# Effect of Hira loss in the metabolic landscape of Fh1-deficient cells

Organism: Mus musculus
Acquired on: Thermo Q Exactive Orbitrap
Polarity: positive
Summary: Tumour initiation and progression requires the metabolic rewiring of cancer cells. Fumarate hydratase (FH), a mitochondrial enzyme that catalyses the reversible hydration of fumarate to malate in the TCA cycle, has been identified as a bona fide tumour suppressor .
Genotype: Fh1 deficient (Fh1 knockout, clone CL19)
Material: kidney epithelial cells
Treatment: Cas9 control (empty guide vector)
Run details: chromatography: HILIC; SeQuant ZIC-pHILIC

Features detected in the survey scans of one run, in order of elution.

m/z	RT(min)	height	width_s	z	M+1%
308.196	9.54	2.1e5	13	-	-
288.144	9.56	4.5e5	6	-	-
178.122	9.56	4.4e5	21	-	-
96.064	9.56	3.3e5	7	-	-
298.096	9.56	3.1e5	14	-	-
486.280	9.56	2.9e5	8	-	-
344.227	9.56	2.8e5	8	-	-
232.117	9.56	2.5e5	17	-	-
405.199	9.56	2.5e5	8	-	-
249.123	9.56	2.4e5	10	-	-
163.053	9.56	2.2e5	13	-	-
142.097	9.56	2.0e5	12	-	-
190.097	9.56	2.0e5	8	-	-
317.170	9.56	2.0e5	14	-	-
126.074	9.56	2.0e5	12	-	-
388.196	9.56	2.0e5	7	-	-
172.133	9.56	2.0e5	16	-	-
207.124	9.58	8.6e5	32	-	-
149.023	9.58	6.9e5	27	-	-
178.059	9.58	4.4e5	13	-	-
189.123	9.58	4.3e5	10	-	-
212.072	9.58	4.0e5	5	-	-
384.220	9.58	3.8e5	10	-	-
245.149	9.58	2.8e5	29	-	-
177.054	9.58	2.7e5	15	-	-
212.014	9.58	2.7e5	16	-	-
145.097	9.58	2.6e5	7	-	-
309.128	9.58	2.2e5	3	-	-
106.086	9.58	2.0e5	12	-	-
155.081	9.58	2.0e5	16	-	-
172.116	9.60	2.0e6	32	-	-
88.076	9.60	1.7e6	8	-	-
275.103	9.60	4.5e5	17	-	-
125.107	9.60	4.4e5	20	-	-
166.086	9.60	3.4e5	20	-	-
101.060	9.60	3.2e5	6	-	-
111.075	9.60	3.1e5	16	-	-
127.086	9.60	3.0e5	20	-	-
129.102	9.60	3.0e5	27	-	-
151.123	9.60	2.6e5	10	-	-
172.097	9.60	2.6e5	10	-	-
151.087	9.60	2.3e5	5	-	-
656.251	9.62	1.4e6	22	-	-
323.174	9.62	1.2e6	27	-	-
146.092	9.62	7.9e5	8	-	-
279.159	9.62	6.9e5	23	-	-
610.183	9.62	3.9e5	24	-	-
141.066	9.62	3.4e5	20	-	-
212.117	9.62	3.0e5	17	-	-
235.154	9.62	2.9e5	17	-	-
402.128	9.62	2.9e5	6	-	-
275.258	9.62	2.8e5	7	-	-
461.138	9.64	5.9e5	5	-	-
447.160	9.64	5.2e5	19	-	-
634.269	9.64	3.9e5	3	-	-
135.101	9.64	3.3e5	8	-	-
207.159	9.66	8.1e5	27	-	-
405.172	9.66	5.0e5	5	-	-
315.127	9.66	2.5e5	6	-	-
147.066	9.69	1.4e6	11	-	-
130.041	9.69	7.6e5	14	-	-
162.076	9.69	6.5e5	28	-	-
340.153	9.71	9.4e5	15	-	-
130.040	9.71	8.0e5	7	-	-
151.048	9.71	7.4e5	15	-	-
170.061	9.71	5.2e5	18	-	-
293.145	9.73	1.3e6	13	-	-
81.045	9.73	9.1e5	21	-	-
80.049	9.73	7.5e5	8	-	-
152.032	9.73	7.3e5	13	-	-
88.112	9.73	6.8e5	13	-	-
82.065	9.73	6.4e5	6	-	-
85.028	9.73	3.4e5	7	-	-
75.031	9.73	3.2e5	13	-	-
85.052	9.75	7.6e5	7	-	-
112.039	9.75	2.3e5	8	-	-
172.073	9.79	4.5e5	6	-	-
185.032	9.81	6.4e5	16	-	-
147.053	9.81	3.7e5	8	-	-
89.540	9.81	2.4e5	17	-	-
136.021	9.83	5.5e5	35	-	-
360.169	9.83	5.3e5	12	-	-
365.104	9.85	8.8e5	8	-	-
360.149	9.85	6.6e5	10	-	-
89.071	9.85	4.6e5	10	-	-
212.073	9.85	3.6e5	7	-	-
315.127	9.85	2.6e5	13	-	-
576.192	9.89	1.3e6	12	1	26
380.146	9.89	7.2e5	10	-	-
212.139	9.89	3.2e5	3	-	-
225.134	9.91	6.1e5	10	-	-
87.055	9.91	4.4e5	7	-	-
156.138	9.91	4.2e5	5	-	-
109.076	9.91	3.7e5	17	-	-
99.055	9.91	3.5e5	6	-	-
149.117	9.91	3.3e5	12	-	-
246.181	9.92	8.8e5	7	-	-
418.052	9.92	5.6e5	7	-	-
286.150	9.92	3.6e5	8	-	-
97.040	9.92	3.5e5	31	-	-
90.057	9.94	5.5e5	7	-	-
72.045	9.94	5.2e5	5	-	-
416.055	9.94	4.7e5	10	-	-
447.690	9.94	4.3e5	16	-	-
158.154	9.94	4.3e5	16	-	-
244.118	9.94	3.5e5	26	-	-
402.128	9.94	3.4e5	10	-	-
226.107	9.94	3.3e5	58	-	-
191.040	9.94	2.9e5	15	-	-
261.159	9.94	2.9e5	21	-	-
190.097	9.94	2.4e5	9	-	-
536.165	9.96	5.8e5	61	-	-
610.183	9.96	4.8e5	14	-	-
131.081	9.96	3.3e5	9	-	-
684.202	9.96	3.1e5	14	-	-
178.059	9.96	2.9e5	10	-	-
438.178	9.96	2.8e5	39	-	-
472.265	9.98	4.8e5	12	-	-
299.160	9.98	3.3e5	5	-	-
262.143	9.98	2.4e5	9	-	-
246.133	9.98	2.2e5	10	-	-
249.123	9.98	2.1e5	14	-	-
88.076	10.00	2.0e6	41	-	-
149.023	10.00	7.4e5	60	-	-
130.123	10.00	7.0e5	63	-	-
132.102	10.00	5.3e5	28	-	-
101.060	10.00	4.2e5	17	-	-
185.092	10.00	3.3e5	14	-	-
486.280	10.00	2.7e5	5	-	-
151.032	10.00	2.1e5	21	-	-
810.131	10.02	4.6e5	12	-	-
384.220	10.02	4.0e5	21	-	-
169.097	10.02	3.6e5	17	-	-
304.161	10.02	3.0e5	5	-	-
183.078	10.02	2.9e5	8	-	-
218.102	10.02	2.8e5	14	-	-
177.054	10.02	2.8e5	10	-	-
180.086	10.02	2.5e5	35	-	-
258.153	10.02	2.4e5	13	-	-
336.180	10.02	2.3e5	16	-	-
374.062	10.02	2.3e5	8	-	-
111.092	10.02	2.3e5	6	-	-
325.127	10.02	2.2e5	13	-	-
388.196	10.02	2.0e5	6	-	-
248.035	10.02	1.9e5	9	-	-
76.039	10.04	1.1e6	3	-	-
332.185	10.04	3.9e5	13	-	-
157.097	10.06	5.6e5	64	-	-
100.076	10.06	5.3e5	15	-	-
297.159	10.06	2.7e5	14	-	-
180.159	10.06	2.5e5	8	-	-
285.147	10.06	2.2e5	8	-	-
106.050	10.08	1.5e6	3	-	-
329.173	10.08	1.4e6	9	-	-
198.123	10.08	5.2e5	20	-	-
139.050	10.08	5.1e5	12	-	-
126.102	10.08	4.7e5	13	-	-
195.122	10.08	4.1e5	17	-	-
187.127	10.08	3.9e5	14	-	-
198.113	10.08	3.0e5	15	-	-
151.086	10.08	2.6e5	5	-	-
253.179	10.08	2.4e5	8	-	-
221.138	10.08	2.3e5	15	-	-
228.195	10.08	2.3e5	7	-	-
227.139	10.08	2.0e5	9	-	-
251.069	10.10	1.7e6	13	-	-
84.044	10.10	1.5e6	12	-	-
357.252	10.10	5.2e5	15	-	-
98.983	10.10	4.8e5	21	-	-
550.708	10.10	4.3e5	9	-	-
112.076	10.10	3.6e5	6	-	-
170.092	10.10	2.9e5	8	-	-
212.177	10.10	2.9e5	6	-	-
162.042	10.10	2.9e5	5	-	-
110.060	10.10	2.5e5	9	-	-
381.145	10.12	1.2e6	28	-	-
157.074	10.12	8.4e5	15	-	-
447.159	10.12	6.2e5	14	-	-
158.081	10.12	6.0e5	27	-	-
867.338	10.12	4.1e5	10	-	-
445.665	10.12	4.0e5	10	-	-
350.120	10.12	3.4e5	23	-	-
271.151	10.12	3.4e5	22	-	-
462.157	10.12	3.2e5	7	-	-
145.985	10.12	2.2e5	21	-	-
461.138	10.14	8.5e5	15	1	18
111.117	10.14	6.6e5	61	-	-
212.114	10.14	5.5e5	27	-	-
212.072	10.14	4.1e5	23	-	-
271.143	10.14	3.5e5	12	-	-
405.199	10.14	3.4e5	17	-	-
105.794	10.14	2.8e5	12	-	-
312.158	10.14	2.3e5	8	-	-
212.111	10.16	1.0e6	44	-	-
275.103	10.16	5.9e5	19	-	-
636.267	10.16	3.6e5	7	-	-
383.204	10.16	3.6e5	44	-	-
165.102	10.16	2.5e5	14	-	-
81.017	10.16	2.4e5	5	-	-
446.167	10.18	1.2e6	14	-	-
